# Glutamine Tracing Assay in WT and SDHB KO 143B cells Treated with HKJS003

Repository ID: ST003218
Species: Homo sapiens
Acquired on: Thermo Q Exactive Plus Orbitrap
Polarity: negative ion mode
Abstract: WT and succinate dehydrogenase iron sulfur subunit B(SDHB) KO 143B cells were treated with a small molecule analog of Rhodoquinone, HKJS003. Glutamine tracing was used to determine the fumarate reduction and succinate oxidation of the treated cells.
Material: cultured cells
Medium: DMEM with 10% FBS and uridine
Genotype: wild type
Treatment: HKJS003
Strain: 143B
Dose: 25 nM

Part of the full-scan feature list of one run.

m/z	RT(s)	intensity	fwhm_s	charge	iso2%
90.932	564	6.6e4	32	-	-
130.050	564	5.6e4	13	-	-
281.139	564	6.3e4	10	-	-
74.992	565	1.9e5	46	-	-
145.086	565	8.6e4	46	-	-
319.089	565	7.7e4	9	-	-
91.930	565	6.6e4	10	-	-
180.989	565	6.3e4	9	-	-
206.163	565	5.2e4	6	-	-
238.870	565	1.9e5	13	-	-
239.871	565	9.3e4	16	-	-
240.871	567	2.7e5	14	-	-
114.933	567	2.6e5	20	-	-
192.911	567	2.2e5	14	-	-
234.872	567	1.6e5	14	-	-
236.870	567	1.3e5	10	-	-
162.959	567	9.5e4	15	-	-
235.954	567	7.2e4	7	-	-
162.893	567	7.2e4	17	-	-
202.119	567	7.0e4	7	-	-
116.042	567	6.6e4	20	-	-
165.019	567	5.8e4	12	-	-
122.967	567	5.5e4	13	-	-
237.871	567	1.4e5	14	-	-
242.873	567	9.4e4	16	-	-
94.003	568	2.6e5	4	-	-
228.089	568	2.0e5	6	-	-
196.903	568	1.6e5	13	-	-
204.089	568	1.5e5	7	-	-
118.926	568	1.5e5	19	-	-
193.073	568	1.3e5	26	-	-
154.946	568	1.2e5	13	-	-
219.062	568	1.1e5	13	-	-
143.915	568	1.1e5	29	-	-
94.992	568	9.8e4	33	-	-
218.068	568	9.4e4	4	-	-
172.070	568	8.5e4	20	-	-
173.957	568	8.0e4	7	-	-
141.066	568	7.5e4	7	-	-
193.035	568	7.5e4	10	-	-
